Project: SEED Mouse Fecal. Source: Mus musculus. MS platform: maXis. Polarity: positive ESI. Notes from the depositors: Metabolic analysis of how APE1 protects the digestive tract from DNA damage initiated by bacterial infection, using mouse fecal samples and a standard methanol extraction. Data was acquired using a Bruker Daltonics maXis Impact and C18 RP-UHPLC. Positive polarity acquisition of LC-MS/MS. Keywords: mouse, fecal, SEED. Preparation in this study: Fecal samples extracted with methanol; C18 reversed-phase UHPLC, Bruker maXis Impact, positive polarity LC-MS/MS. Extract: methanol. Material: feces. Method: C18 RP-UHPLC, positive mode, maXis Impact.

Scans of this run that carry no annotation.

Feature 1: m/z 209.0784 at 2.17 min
<peaks>
89.0396 (3.8%)
97.0653 (2.7%)
116.0488 (12.6%)
120.0824 (3.2%)
123.0435 (3.2%)
134.0604 (9.1%)
144.0441 (34.1%)
145.0467 (6.8%)
145.0706 (3.1%)
149.0592 (2.8%)
162.0550 (100.0%)
163.0584 (15.3%)
164.0595 (3.1%)
</peaks>

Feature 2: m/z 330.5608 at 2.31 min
<peaks>
134.0602 (3.4%)
144.0442 (6.8%)
148.0398 (2.0%)
162.0550 (100.0%)
163.0580 (9.8%)
174.0220 (4.8%)
184.0061 (2.5%)
190.0502 (4.3%)
192.0334 (3.9%)
200.0022 (3.9%)
202.0172 (16.2%)
206.0134 (4.4%)
208.0608 (4.3%)
210.0435 (3.3%)
218.0119 (2.7%)
220.0289 (8.4%)
236.0219 (2.3%)
238.0394 (7.8%)
246.0072 (23.0%)
254.0336 (3.8%)
256.0494 (4.4%)
264.0183 (23.4%)
265.0201 (2.9%)
282.0286 (21.2%)
283.0319 (2.6%)
</peaks>

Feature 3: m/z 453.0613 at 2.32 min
<peaks>
110.0711 (4.7%)
136.0744 (5.2%)
155.1185 (3.8%)
162.0557 (45.3%)
171.0789 (5.0%)
174.0227 (6.0%)
184.0071 (6.8%)
185.1074 (6.8%)
190.0505 (6.8%)
192.0290 (6.8%)
193.0355 (5.1%)
200.0011 (4.8%)
202.0190 (15.4%)
203.0188 (6.6%)
206.0153 (5.0%)
208.0613 (16.3%)
210.0398 (8.4%)
218.0129 (4.2%)
220.0291 (12.3%)
221.0329 (4.4%)
224.0224 (4.1%)
230.0418 (10.0%)
236.0206 (7.3%)
238.0410 (14.2%)
246.0085 (94.6%)
247.0105 (9.2%)
247.1023 (4.6%)
249.1118 (4.1%)
254.0336 (5.3%)
256.0502 (6.8%)
264.0183 (92.5%)
265.0256 (6.9%)
282.0272 (100.0%)
283.0313 (13.0%)
300.0443 (8.3%)
453.0608 (17.6%)
</peaks>

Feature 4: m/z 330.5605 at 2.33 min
<peaks>
134.0594 (3.0%)
144.0440 (6.7%)
148.0390 (2.0%)
162.0548 (100.0%)
163.0582 (10.1%)
174.0231 (4.4%)
184.0066 (2.8%)
190.0491 (5.0%)
192.0335 (5.0%)
200.0018 (4.0%)
202.0178 (15.8%)
206.0131 (4.1%)
208.0596 (2.8%)
210.0441 (2.8%)
218.0116 (3.7%)
220.0277 (9.3%)
224.0224 (2.3%)
236.0233 (3.0%)
238.0381 (7.5%)
246.0066 (20.4%)
247.0111 (2.2%)
254.0327 (2.8%)
256.0489 (4.3%)
264.0180 (21.0%)
265.0212 (2.4%)
282.0284 (20.0%)
283.0320 (2.2%)
</peaks>

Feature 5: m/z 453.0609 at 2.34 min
<peaks>
110.0698 (3.3%)
129.1037 (6.3%)
130.0818 (3.8%)
162.0556 (39.7%)
174.0278 (3.3%)
190.0495 (10.7%)
192.0333 (4.5%)
197.1052 (4.3%)
200.0042 (4.1%)
202.0175 (16.2%)
208.0568 (7.4%)
209.1396 (4.0%)
220.0295 (13.0%)
230.0438 (9.7%)
236.0231 (7.6%)
238.0386 (10.7%)
243.0735 (4.0%)
246.0083 (99.9%)
247.0134 (11.4%)
247.1082 (8.6%)
248.1115 (3.2%)
249.1103 (6.8%)
251.1289 (4.2%)
252.0145 (4.6%)
254.0347 (5.2%)
256.0493 (11.4%)
264.0185 (75.0%)
265.0295 (10.5%)
270.0283 (4.8%)
282.0294 (100.0%)
283.0309 (7.3%)
300.0413 (14.2%)
453.0596 (27.2%)
</peaks>

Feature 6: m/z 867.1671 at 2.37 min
<peaks>
208.0607 (3.6%)
246.0070 (2.2%)
264.0194 (2.7%)
282.0285 (3.6%)
453.0612 (100.0%)
454.0646 (20.7%)
455.0651 (4.3%)
471.0710 (22.6%)
472.0750 (5.0%)
</peaks>

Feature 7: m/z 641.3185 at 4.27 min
<peaks>
72.0810 (5.5%)
116.0696 (5.9%)
180.1030 (6.5%)
250.1455 (5.6%)
263.1402 (6.8%)
287.1404 (6.9%)
329.1496 (7.2%)
331.1321 (9.4%)
344.1755 (4.7%)
345.1458 (16.1%)
346.1539 (65.6%)
347.1572 (46.6%)
348.1625 (5.4%)
349.1439 (12.3%)
350.1410 (5.3%)
378.0972 (7.2%)
406.1275 (49.8%)
407.1317 (10.5%)
412.2259 (10.7%)
423.1552 (10.6%)
433.1580 (4.5%)
471.2354 (12.1%)
472.2449 (100.0%)
473.2469 (25.7%)
474.2487 (5.0%)
477.2031 (17.7%)
478.2029 (5.4%)
482.2352 (4.6%)
494.2300 (12.9%)
495.2247 (5.1%)
500.2425 (4.9%)
625.2534 (23.6%)
626.2644 (4.7%)
638.3480 (4.5%)
639.3477 (8.8%)
641.3206 (22.0%)
</peaks>

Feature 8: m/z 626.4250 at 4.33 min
<peaks>
116.0707 (2.4%)
180.1020 (3.7%)
216.1325 (2.9%)
227.1756 (4.5%)
298.2121 (5.7%)
299.1375 (2.4%)
301.1521 (2.9%)
327.1664 (8.6%)
343.1662 (7.6%)
344.1705 (5.4%)
373.1784 (2.2%)
394.2160 (4.5%)
394.9766 (2.5%)
400.2532 (2.2%)
438.2009 (2.8%)
466.2354 (66.2%)
467.2404 (49.7%)
468.2474 (20.7%)
469.2458 (4.2%)
476.9941 (2.2%)
477.9914 (2.8%)
478.9929 (3.4%)
513.3421 (4.3%)
540.0004 (2.0%)
541.0093 (7.7%)
542.0109 (2.1%)
559.0198 (3.5%)
591.3186 (23.7%)
592.3213 (10.5%)
593.3214 (2.6%)
608.4122 (3.1%)
622.0282 (3.8%)
623.0328 (100.0%)
624.0338 (31.0%)
626.4262 (14.0%)
</peaks>

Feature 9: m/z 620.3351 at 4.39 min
<peaks>
116.0711 (4.3%)
125.9916 (4.4%)
229.1538 (4.2%)
250.1074 (25.5%)
251.1109 (4.5%)
263.1398 (3.2%)
269.9369 (4.3%)
287.9488 (3.3%)
289.9436 (5.1%)
290.9263 (4.8%)
291.9422 (4.2%)
329.9573 (4.5%)
331.9547 (10.3%)
333.9500 (3.6%)
351.9604 (8.5%)
353.9546 (6.0%)
363.1910 (12.3%)
373.1756 (4.4%)
373.9664 (4.1%)
391.1889 (5.6%)
393.9704 (24.5%)
395.9708 (4.7%)
413.9772 (14.0%)
415.9708 (15.3%)
455.9869 (19.5%)
457.9874 (6.6%)
466.2354 (6.9%)
475.9924 (20.3%)
476.9936 (4.1%)
477.9907 (37.5%)
478.9842 (3.9%)
540.0063 (100.0%)
541.0076 (12.9%)
558.0184 (28.2%)
559.0215 (4.1%)
591.3200 (3.3%)
</peaks>

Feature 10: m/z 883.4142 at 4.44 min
<peaks>
137.0610 (8.2%)
167.0715 (2.8%)
177.0555 (3.0%)
193.0847 (2.9%)
201.0552 (4.9%)
215.1396 (2.7%)
250.1451 (9.2%)
267.1701 (4.6%)
298.1089 (12.1%)
299.1064 (3.5%)
315.1340 (23.2%)
316.1369 (3.6%)
323.0925 (76.7%)
324.0976 (13.7%)
325.0967 (2.9%)
345.1483 (2.8%)
347.1555 (2.8%)
394.1628 (3.6%)
420.1451 (7.8%)
422.1592 (18.7%)
437.1715 (21.1%)
438.1744 (4.2%)
439.1885 (54.0%)
440.1920 (14.3%)
441.2085 (3.2%)
493.1953 (11.3%)
494.2032 (5.2%)
589.2555 (19.6%)
590.2592 (10.9%)
615.2370 (25.6%)
616.2440 (7.9%)
617.2490 (100.0%)
618.2546 (37.5%)
619.2531 (10.0%)
880.5013 (2.8%)
883.4137 (9.9%)
</peaks>

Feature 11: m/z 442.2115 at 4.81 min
<peaks>
107.0827 (6.8%)
110.0704 (7.4%)
111.0817 (7.5%)
117.0325 (10.8%)
123.0416 (19.9%)
124.0777 (8.9%)
133.1000 (13.6%)
135.0803 (17.7%)
137.0595 (81.9%)
137.0978 (8.2%)
145.0279 (40.4%)
145.0998 (6.7%)
146.0325 (10.3%)
147.1157 (9.9%)
149.0626 (7.7%)
149.0945 (7.5%)
151.0775 (8.0%)
161.1340 (6.5%)
177.0541 (100.0%)
178.0574 (14.3%)
179.0654 (7.9%)
180.1029 (26.1%)
237.1145 (9.2%)
250.1402 (7.7%)
251.1261 (7.7%)
307.0956 (8.2%)
308.0673 (41.0%)
309.0770 (8.8%)
319.0648 (15.3%)
323.0871 (8.6%)
325.1072 (14.5%)
351.0879 (56.2%)
352.0911 (8.6%)
405.2749 (7.0%)
422.1625 (8.1%)
439.1876 (8.3%)
</peaks>

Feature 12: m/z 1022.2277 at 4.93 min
<peaks>
159.1171 (2.8%)
337.2537 (8.2%)
338.2563 (2.2%)
343.2636 (2.2%)
355.2641 (90.2%)
356.2674 (23.0%)
357.2704 (3.4%)
373.2745 (100.0%)
374.2779 (25.8%)
375.2817 (3.7%)
391.2850 (15.0%)
392.2884 (4.2%)
409.2957 (2.8%)
817.5828 (3.1%)
</peaks>

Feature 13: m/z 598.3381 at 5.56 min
<peaks>
146.0596 (5.2%)
162.0550 (100.0%)
163.0578 (9.3%)
190.0499 (38.0%)
191.0533 (4.6%)
208.0604 (50.6%)
209.0640 (6.8%)
337.2526 (3.0%)
355.2644 (5.6%)
</peaks>

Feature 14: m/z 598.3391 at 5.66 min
<peaks>
144.0439 (2.1%)
159.1178 (2.3%)
162.0552 (100.0%)
163.0585 (10.6%)
181.0828 (2.2%)
190.0498 (45.2%)
191.0542 (4.3%)
208.0605 (62.8%)
209.0649 (9.1%)
337.2357 (6.9%)
353.1953 (2.2%)
355.2652 (9.8%)
356.2679 (2.4%)
595.3428 (2.4%)
</peaks>

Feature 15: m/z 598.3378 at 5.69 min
<peaks>
162.0551 (100.0%)
163.0577 (10.3%)
190.0498 (37.5%)
191.0527 (5.5%)
208.0606 (54.9%)
209.0640 (6.7%)
337.2457 (2.6%)
355.2636 (4.9%)
</peaks>

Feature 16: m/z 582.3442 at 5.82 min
<peaks>
123.0810 (2.2%)
127.0866 (3.0%)
128.0503 (3.3%)
146.0602 (100.0%)
147.0639 (9.6%)
155.0840 (2.6%)
159.1147 (2.0%)
162.0548 (5.4%)
174.0551 (51.2%)
175.0580 (8.2%)
192.0657 (57.3%)
193.0685 (6.8%)
208.0609 (3.1%)
209.0787 (2.2%)
240.1016 (2.7%)
337.2516 (2.9%)
355.2629 (5.0%)
356.2665 (2.2%)
411.2517 (3.9%)
</peaks>

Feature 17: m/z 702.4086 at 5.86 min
<peaks>
116.0708 (2.3%)
229.1555 (4.0%)
287.1755 (10.3%)
288.1798 (2.6%)
315.1718 (2.5%)
333.1814 (100.0%)
334.1848 (23.4%)
335.1880 (2.3%)
361.1782 (2.1%)
402.2385 (2.1%)
446.2642 (5.6%)
474.2599 (11.4%)
475.2629 (3.5%)
587.3437 (5.2%)
588.3486 (2.5%)
</peaks>

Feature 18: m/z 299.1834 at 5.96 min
<peaks>
79.0540 (18.2%)
81.0746 (26.2%)
88.0769 (36.6%)
93.0702 (22.2%)
95.0852 (45.2%)
96.0863 (15.9%)
97.0664 (22.2%)
102.0919 (19.7%)
107.0844 (35.5%)
109.0995 (41.7%)
111.0439 (18.0%)
117.0703 (49.1%)
121.1010 (28.8%)
123.0795 (40.2%)
131.0841 (19.5%)
133.1005 (42.9%)
137.0953 (30.7%)
137.1320 (19.0%)
141.0681 (15.4%)
149.1322 (16.5%)
155.0828 (30.7%)
159.1182 (36.8%)
161.1305 (15.9%)
165.0921 (20.5%)
173.1327 (30.4%)
177.1303 (21.3%)
181.0951 (19.7%)
196.1251 (17.1%)
197.1297 (17.1%)
211.1463 (30.5%)
223.1412 (15.0%)
238.1822 (14.8%)
253.1834 (36.6%)
282.2808 (19.5%)
284.2964 (40.2%)
299.1819 (100.0%)
</peaks>

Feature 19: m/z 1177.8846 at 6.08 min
<peaks>
339.2692 (6.2%)
357.2794 (100.0%)
358.2828 (25.8%)
359.2862 (3.2%)
375.2899 (16.7%)
376.2931 (4.5%)
767.5815 (2.2%)
785.5929 (11.1%)
786.5961 (6.0%)
</peaks>

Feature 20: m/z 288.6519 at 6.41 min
<peaks>
81.0697 (5.0%)
86.0977 (4.6%)
93.0741 (4.7%)
105.0689 (3.1%)
125.0003 (12.5%)
137.0954 (4.0%)
148.1200 (3.0%)
165.0248 (3.0%)
166.9987 (3.6%)
184.0732 (7.5%)
188.9262 (6.3%)
191.0720 (5.3%)
195.9294 (4.5%)
196.9294 (9.0%)
214.9424 (7.2%)
218.0581 (10.1%)
233.0807 (100.0%)
234.0854 (13.5%)
252.9563 (2.9%)
255.0078 (3.1%)
256.0028 (5.6%)
257.0047 (3.8%)
</peaks>

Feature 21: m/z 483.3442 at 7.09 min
<peaks>
95.0841 (5.9%)
97.0647 (8.6%)
109.1030 (5.7%)
121.0638 (7.7%)
123.0428 (15.6%)
123.0799 (4.8%)
147.1162 (12.3%)
151.0730 (7.4%)
163.0770 (4.6%)
165.0910 (6.0%)
177.0898 (6.6%)
179.1056 (4.6%)
181.0865 (5.3%)
193.0836 (10.8%)
195.0958 (6.0%)
197.0783 (8.4%)
209.0776 (11.9%)
211.0956 (5.0%)
223.0896 (6.4%)
237.1072 (10.0%)
251.0882 (5.4%)
251.1263 (5.1%)
251.1625 (4.5%)
253.1047 (5.5%)
277.1395 (5.0%)
279.1610 (5.9%)
293.1706 (5.6%)
295.1493 (4.9%)
310.3099 (10.1%)
317.2391 (7.2%)
341.3047 (54.1%)
342.3052 (21.1%)
481.2329 (4.9%)
481.2739 (6.9%)
481.3240 (13.8%)
483.3456 (100.0%)
</peaks>

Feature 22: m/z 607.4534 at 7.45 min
<peaks>
123.0401 (16.7%)
123.0801 (11.3%)
124.0454 (7.0%)
137.0575 (14.8%)
139.0743 (6.6%)
145.0979 (7.7%)
151.1110 (7.4%)
163.0731 (7.3%)
165.0917 (14.8%)
179.0684 (8.9%)
181.0825 (17.4%)
183.0639 (10.2%)
183.1018 (6.7%)
193.0840 (8.2%)
195.0986 (11.4%)
197.0784 (11.6%)
211.0943 (11.6%)
221.1171 (9.9%)
237.1106 (11.1%)
251.1239 (13.6%)
253.1078 (7.6%)
255.1231 (10.0%)
271.1129 (9.1%)
295.1550 (7.4%)
297.1320 (10.0%)
321.1716 (7.0%)
324.1487 (6.9%)
325.1605 (7.4%)
329.1521 (7.9%)
337.2331 (40.6%)
345.1455 (10.8%)
349.2320 (7.0%)
367.1724 (7.9%)
417.2080 (6.7%)
605.4008 (12.6%)
607.4507 (100.0%)
</peaks>

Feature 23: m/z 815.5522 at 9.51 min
<peaks>
123.0408 (6.6%)
137.0573 (3.0%)
175.1315 (1.3%)
179.0663 (1.5%)
181.0825 (3.3%)
186.1222 (1.3%)
195.0986 (1.4%)
197.0768 (2.1%)
209.0780 (2.0%)
211.0940 (1.7%)
221.1133 (1.4%)
223.0946 (2.2%)
233.1737 (1.3%)
235.1290 (1.2%)
237.1079 (2.4%)
251.1221 (1.9%)
253.1025 (1.3%)
255.1197 (2.1%)
267.1165 (1.4%)
281.1329 (1.3%)
325.1621 (1.9%)
327.1364 (1.3%)
329.1577 (2.3%)
341.1521 (1.5%)
351.1758 (1.5%)
387.2019 (1.4%)
389.2461 (1.7%)
397.1797 (1.5%)
425.2115 (1.2%)
443.2234 (1.4%)
447.2971 (1.5%)
563.3679 (1.5%)
621.4142 (1.2%)
813.4113 (2.6%)
813.5891 (1.2%)
815.5519 (100.0%)
</peaks>

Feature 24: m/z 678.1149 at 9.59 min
<peaks>
97.0650 (5.3%)
117.0922 (4.9%)
123.0402 (17.7%)
123.0804 (5.3%)
137.0563 (8.6%)
138.0615 (4.8%)
153.0527 (4.3%)
179.1016 (4.1%)
181.0811 (10.1%)
183.0612 (4.1%)
193.0827 (11.7%)
195.0994 (6.1%)
197.0779 (16.6%)
209.0760 (8.3%)
211.0935 (8.6%)
237.1094 (6.2%)
251.1234 (4.5%)
255.1198 (10.5%)
267.1193 (4.7%)
271.1118 (9.5%)
329.1521 (13.9%)
341.1554 (8.1%)
343.1696 (4.1%)
349.1934 (4.7%)
359.1636 (4.0%)
369.1886 (4.8%)
403.1959 (5.4%)
419.1887 (4.1%)
454.2752 (4.5%)
675.3530 (5.7%)
675.4225 (6.0%)
675.5286 (10.0%)
675.6838 (7.9%)
675.9330 (5.0%)
676.5203 (5.1%)
678.1116 (100.0%)
</peaks>

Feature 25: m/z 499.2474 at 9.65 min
<peaks>
109.1007 (27.4%)
121.0633 (13.8%)
121.0999 (15.0%)
123.0409 (100.0%)
123.0804 (33.5%)
135.1178 (14.2%)
137.0555 (46.9%)
139.0734 (22.6%)
165.0484 (15.2%)
179.0671 (23.0%)
179.1019 (16.7%)
181.0823 (42.3%)
183.0598 (21.3%)
193.0814 (37.1%)
195.0994 (21.7%)
197.0780 (37.8%)
207.0997 (13.9%)
209.0787 (46.7%)
211.0925 (18.9%)
221.1108 (21.9%)
223.0894 (26.4%)
235.1278 (28.5%)
237.1100 (40.4%)
239.0843 (14.6%)
239.1257 (16.1%)
251.1222 (31.8%)
253.1064 (16.3%)
253.1362 (16.1%)
255.1172 (47.6%)
267.1177 (21.9%)
293.1691 (14.1%)
295.1509 (37.8%)
311.1404 (15.8%)
369.1878 (22.2%)
497.2680 (31.5%)
499.2498 (34.0%)
</peaks>

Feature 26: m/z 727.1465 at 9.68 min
<peaks>
121.0613 (3.2%)
123.0408 (9.9%)
123.0802 (3.5%)
137.0564 (6.6%)
175.1312 (3.6%)
181.0822 (8.1%)
193.0824 (5.3%)
195.0985 (4.3%)
197.0773 (6.2%)
209.0770 (5.2%)
211.0923 (3.7%)
221.1141 (3.7%)
223.0956 (2.9%)
237.1049 (6.4%)
251.1237 (4.2%)
253.1035 (4.0%)
253.1344 (3.3%)
255.1193 (7.2%)
267.1152 (3.0%)
271.1122 (3.4%)
295.1492 (4.3%)
307.1498 (3.4%)
311.1474 (4.2%)
323.1432 (3.2%)
329.1566 (6.6%)
337.1611 (3.9%)
345.1506 (3.5%)
351.1738 (3.5%)
367.1712 (2.9%)
369.1820 (3.3%)
381.1837 (3.5%)
385.1794 (6.7%)
425.2109 (3.9%)
447.2802 (3.7%)
725.3790 (3.9%)
727.1448 (100.0%)
</peaks>

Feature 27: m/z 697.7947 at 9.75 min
<peaks>
117.0908 (4.4%)
123.0408 (10.0%)
137.0555 (5.9%)
179.0665 (5.6%)
181.0821 (6.9%)
193.0813 (3.5%)
195.0988 (4.3%)
197.0771 (13.0%)
207.0972 (3.5%)
209.0773 (8.9%)
221.1155 (3.4%)
223.0928 (5.1%)
237.1074 (6.4%)
239.0849 (4.3%)
253.1382 (3.7%)
255.1162 (7.3%)
267.1155 (4.8%)
271.1121 (4.2%)
295.1487 (4.1%)
309.1636 (3.4%)
323.1433 (4.0%)
325.1585 (4.6%)
329.1516 (4.1%)
337.1579 (3.9%)
341.1488 (3.6%)
353.1551 (2.9%)
365.1921 (3.4%)
367.1702 (2.9%)
369.1859 (4.6%)
381.1909 (3.9%)
383.1998 (2.9%)
385.1801 (4.4%)
393.1800 (3.7%)
395.1616 (2.9%)
695.3401 (3.6%)
697.7912 (100.0%)
</peaks>

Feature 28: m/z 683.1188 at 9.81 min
<peaks>
123.0408 (15.0%)
137.0561 (10.1%)
138.0649 (3.8%)
177.0855 (3.8%)
179.0666 (4.2%)
179.1021 (3.7%)
181.0825 (6.2%)
183.0639 (4.6%)
193.0821 (8.8%)
195.0995 (7.0%)
197.0762 (5.8%)
209.0763 (5.8%)
211.0930 (6.4%)
221.1111 (4.5%)
235.1263 (5.3%)
237.1083 (10.7%)
253.1015 (5.7%)
253.1384 (5.4%)
255.1183 (7.3%)
267.1172 (4.0%)
271.1142 (4.2%)
293.1299 (4.6%)
295.1497 (6.1%)
307.1506 (4.2%)
311.1455 (3.8%)
313.1590 (3.4%)
329.1551 (7.2%)
341.1534 (3.7%)
351.1719 (4.4%)
365.1898 (3.4%)
367.1720 (4.6%)
369.1826 (3.4%)
381.1868 (3.6%)
681.3271 (4.0%)
681.4105 (3.3%)
683.1158 (100.0%)
</peaks>

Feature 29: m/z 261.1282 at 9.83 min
<peaks>
111.0783 (5.8%)
123.0786 (7.2%)
205.1186 (5.4%)
259.1130 (8.6%)
261.1273 (100.0%)
</peaks>

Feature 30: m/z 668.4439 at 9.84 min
<peaks>
109.0995 (3.4%)
121.0615 (4.4%)
123.0406 (18.9%)
137.0563 (7.2%)
164.0784 (3.7%)
177.0861 (4.2%)
181.0824 (7.9%)
183.0625 (3.5%)
193.0830 (6.5%)
195.0967 (7.7%)
197.0757 (8.6%)
209.0785 (8.2%)
221.1133 (5.8%)
223.0929 (5.7%)
237.1086 (6.1%)
251.1235 (5.3%)
253.1018 (5.3%)
255.1177 (9.7%)
267.1177 (3.3%)
269.1320 (3.9%)
285.1283 (3.4%)
293.1685 (4.0%)
295.1478 (8.0%)
297.1270 (3.8%)
311.1472 (5.5%)
323.1449 (3.7%)
325.1611 (4.8%)
329.1553 (9.5%)
351.1729 (4.8%)
365.1501 (3.6%)
365.1908 (4.5%)
367.1715 (4.5%)
369.1857 (3.8%)
389.2510 (3.6%)
665.3256 (3.9%)
668.4403 (100.0%)
</peaks>

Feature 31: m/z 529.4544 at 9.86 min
<peaks>
121.0635 (2.4%)
123.0408 (12.7%)
123.0803 (2.9%)
137.0555 (7.8%)
137.0952 (1.9%)
139.0733 (2.4%)
163.0678 (1.9%)
177.0845 (2.4%)
179.0663 (3.0%)
179.1022 (3.0%)
181.0822 (6.6%)
183.0641 (2.1%)
193.0808 (4.8%)
195.0964 (6.2%)
197.0749 (5.5%)
207.0962 (1.9%)
209.0777 (5.4%)
211.0915 (2.5%)
221.1134 (2.5%)
223.0905 (2.5%)
235.1290 (2.1%)
237.1077 (3.2%)
251.1227 (2.4%)
253.1062 (3.1%)
255.1184 (3.2%)
267.1176 (3.0%)
269.1315 (2.3%)
279.1201 (1.7%)
281.1335 (3.0%)
295.1456 (3.0%)
311.1447 (1.8%)
325.1590 (2.1%)
329.1543 (3.1%)
527.3878 (4.5%)
527.4391 (16.4%)
529.4542 (100.0%)
</peaks>

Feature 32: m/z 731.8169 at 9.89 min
<peaks>
115.0739 (3.4%)
117.0894 (2.5%)
123.0405 (10.9%)
137.0563 (4.5%)
175.1313 (2.1%)
181.0814 (3.7%)
183.0612 (2.2%)
193.0808 (3.8%)
195.0966 (4.8%)
197.0760 (5.8%)
207.0976 (2.1%)
209.0763 (4.1%)
211.0905 (3.5%)
221.1096 (2.5%)
223.0922 (2.8%)
237.1068 (3.5%)
251.1241 (3.0%)
253.1003 (2.5%)
255.1171 (6.1%)
313.1550 (1.9%)
329.1537 (4.2%)
341.1585 (2.4%)
353.1881 (2.0%)
367.1634 (2.1%)
369.1848 (4.3%)
385.1811 (3.5%)
387.1961 (3.2%)
397.1852 (2.0%)
403.1885 (2.6%)
411.2004 (1.9%)
447.2938 (2.1%)
505.3050 (2.0%)
729.3855 (2.4%)
729.4885 (2.0%)
729.5564 (3.4%)
731.8130 (100.0%)
</peaks>

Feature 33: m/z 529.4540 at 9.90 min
<peaks>
95.0846 (2.4%)
111.0781 (2.4%)
121.0617 (2.8%)
123.0403 (12.9%)
123.0793 (2.8%)
137.0559 (7.3%)
138.0608 (2.3%)
165.0499 (4.1%)
177.0863 (2.3%)
179.0664 (4.3%)
179.1018 (3.0%)
181.0824 (6.4%)
193.0827 (3.6%)
195.0981 (4.9%)
197.0767 (7.3%)
209.0762 (4.3%)
211.0921 (2.6%)
223.0907 (5.6%)
235.1255 (2.4%)
237.1061 (5.1%)
251.0857 (2.8%)
251.1234 (2.6%)
253.1435 (2.5%)
255.1160 (7.4%)
267.1169 (4.7%)
269.1305 (2.6%)
271.1126 (3.6%)
283.1113 (3.0%)
285.1263 (3.2%)
297.1290 (2.8%)
311.1424 (3.0%)
341.1537 (2.6%)
399.1936 (2.4%)
527.3853 (5.2%)
527.4377 (14.8%)
529.4534 (100.0%)
</peaks>

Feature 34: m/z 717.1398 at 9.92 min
<peaks>
117.0898 (2.4%)
123.0409 (9.6%)
123.0785 (3.0%)
137.0556 (4.2%)
181.0815 (3.9%)
193.0824 (4.1%)
195.0970 (4.4%)
197.0764 (6.0%)
207.0950 (2.1%)
209.0781 (5.4%)
211.0916 (4.0%)
223.0900 (2.2%)
237.1098 (2.8%)
255.1175 (4.4%)
267.1175 (3.0%)
271.1126 (2.2%)
293.1338 (1.9%)
309.1660 (1.9%)
311.1419 (2.1%)
329.1533 (4.5%)
343.1714 (2.0%)
381.1811 (2.2%)
385.1802 (1.9%)
387.1939 (2.8%)
397.1793 (2.2%)
403.1853 (2.0%)
415.1944 (2.0%)
497.2694 (2.3%)
669.3983 (5.9%)
670.4026 (6.3%)
702.3973 (6.4%)
703.4017 (2.7%)
714.5765 (2.2%)
715.3274 (2.7%)
715.5380 (4.6%)
717.1384 (100.0%)
</peaks>

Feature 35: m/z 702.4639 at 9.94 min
<peaks>
117.0903 (4.0%)
123.0405 (8.9%)
137.0554 (6.1%)
163.0708 (2.5%)
181.0824 (6.8%)
195.0963 (6.3%)
197.0761 (7.8%)
209.0769 (3.9%)
211.0923 (5.2%)
235.1302 (2.3%)
237.1067 (4.0%)
251.1230 (2.6%)
253.1015 (2.5%)
255.1165 (7.2%)
267.1169 (3.3%)
283.1094 (2.5%)
295.1457 (2.5%)
311.1461 (4.1%)
325.1583 (3.3%)
329.1551 (8.0%)
341.1532 (6.2%)
343.1658 (2.6%)
369.1834 (2.7%)
383.1972 (2.5%)
385.1782 (3.0%)
387.1961 (3.4%)
389.2398 (2.9%)
397.1788 (2.5%)
399.1977 (2.8%)
403.1896 (2.8%)
698.9750 (3.3%)
699.3345 (3.2%)
699.4925 (2.8%)
699.5490 (4.6%)
700.5502 (2.5%)
702.4633 (100.0%)
</peaks>

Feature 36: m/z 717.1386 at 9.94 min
<peaks>
123.0402 (10.9%)
123.0776 (2.9%)
137.0546 (5.2%)
179.0655 (2.3%)
181.0811 (3.8%)
193.0812 (2.3%)
195.0959 (3.9%)
197.0746 (6.0%)
209.0766 (4.6%)
221.1143 (2.6%)
235.1251 (2.3%)
237.1041 (2.9%)
251.1225 (3.4%)
253.1015 (2.6%)
255.1176 (5.2%)
267.1208 (2.3%)
269.1302 (3.0%)
271.1107 (2.3%)
325.1584 (2.9%)
329.1554 (5.4%)
343.1684 (2.5%)
353.1913 (2.2%)
385.1766 (3.4%)
387.1969 (2.7%)
397.1792 (3.2%)
399.1963 (2.7%)
403.1857 (2.8%)
447.2903 (2.4%)
669.3987 (2.8%)
702.4062 (3.2%)
714.5604 (2.4%)
715.3376 (2.2%)
715.4492 (4.2%)
715.5525 (4.8%)
715.5693 (4.9%)
717.1375 (100.0%)
</peaks>

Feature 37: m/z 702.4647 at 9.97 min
<peaks>
117.0903 (2.9%)
123.0405 (8.1%)
137.0552 (4.8%)
153.0507 (2.5%)
179.0666 (2.6%)
181.0802 (5.6%)
183.0616 (2.8%)
193.0807 (3.9%)
195.0966 (4.8%)
197.0759 (7.9%)
209.0755 (4.0%)
211.0925 (4.0%)
223.0900 (3.0%)
237.1074 (6.1%)
251.1237 (3.7%)
253.1010 (3.0%)
253.1385 (2.7%)
255.1189 (4.2%)
267.1172 (3.5%)
295.1493 (2.6%)
311.1421 (2.6%)
323.1460 (2.5%)
325.1567 (3.0%)
329.1531 (7.0%)
341.1532 (4.2%)
343.1669 (2.6%)
345.1476 (2.7%)
385.1768 (3.7%)
387.1931 (3.1%)
399.1955 (2.6%)
403.1896 (3.5%)
621.4089 (2.6%)
699.3347 (2.6%)
699.5466 (4.8%)
700.5469 (2.6%)
702.4611 (100.0%)
</peaks>

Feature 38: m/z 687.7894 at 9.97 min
<peaks>
99.0798 (2.0%)
117.0898 (2.8%)
123.0402 (8.8%)
137.0561 (5.3%)
181.0806 (4.4%)
183.0622 (3.0%)
193.0841 (2.6%)
195.0977 (4.7%)
197.0761 (5.8%)
209.0769 (4.8%)
211.0905 (2.7%)
221.1125 (2.9%)
223.0903 (3.0%)
235.1271 (2.6%)
237.1067 (3.7%)
251.1238 (2.6%)
253.1351 (3.0%)
255.1171 (6.6%)
265.1014 (2.1%)
269.1344 (2.7%)
295.1474 (4.1%)
311.1411 (2.1%)
313.1605 (2.5%)
323.1421 (2.5%)
325.1584 (3.1%)
329.1549 (10.1%)
341.1549 (2.6%)
365.1516 (2.6%)
369.1815 (3.9%)
383.1660 (2.3%)
383.2006 (3.1%)
385.1775 (3.6%)
685.3310 (3.4%)
685.4291 (7.3%)
685.5638 (13.8%)
687.7866 (100.0%)
</peaks>

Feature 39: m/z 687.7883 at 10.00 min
<peaks>
123.0404 (8.6%)
123.0798 (2.8%)
137.0552 (7.8%)
164.0793 (2.5%)
177.0875 (2.4%)
179.0675 (3.0%)
181.0811 (6.9%)
193.0822 (3.0%)
195.0959 (5.0%)
197.0757 (7.4%)
209.0766 (6.1%)
211.0912 (2.9%)
221.1135 (2.9%)
223.0892 (3.4%)
237.1055 (5.4%)
251.1252 (3.3%)
253.1046 (4.0%)
255.1160 (5.4%)
295.1496 (2.4%)
311.1440 (2.4%)
313.1589 (5.6%)
325.1592 (2.8%)
329.1525 (7.2%)
343.1682 (3.2%)
369.1831 (2.5%)
381.1850 (4.3%)
385.1770 (5.3%)
387.1936 (5.1%)
403.1949 (3.1%)
447.2832 (2.4%)
627.5268 (3.0%)
684.5513 (2.4%)
685.3307 (2.9%)
685.4276 (6.0%)
685.5609 (11.9%)
687.7863 (100.0%)
</peaks>

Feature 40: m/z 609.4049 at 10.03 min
<peaks>
97.0636 (2.8%)
121.0601 (3.2%)
123.0406 (12.5%)
137.0552 (7.3%)
177.0885 (3.2%)
179.0656 (3.0%)
181.0804 (7.8%)
183.0596 (3.0%)
193.0800 (5.2%)
195.0958 (5.0%)
197.0760 (7.5%)
209.0750 (3.1%)
211.0904 (2.9%)
221.1115 (2.6%)
235.1286 (2.7%)
237.1105 (4.9%)
251.1208 (2.7%)
253.1032 (2.8%)
255.1169 (6.3%)
279.1173 (2.7%)
295.1119 (3.0%)
295.1486 (3.5%)
307.1484 (3.5%)
309.1308 (3.0%)
309.1624 (2.5%)
311.1448 (4.1%)
313.1584 (3.5%)
321.1634 (2.7%)
325.1591 (3.3%)
329.1520 (4.0%)
380.2380 (2.5%)
389.2484 (3.2%)
563.3690 (2.7%)
607.2999 (2.5%)
607.4000 (4.2%)
609.4039 (100.0%)
</peaks>
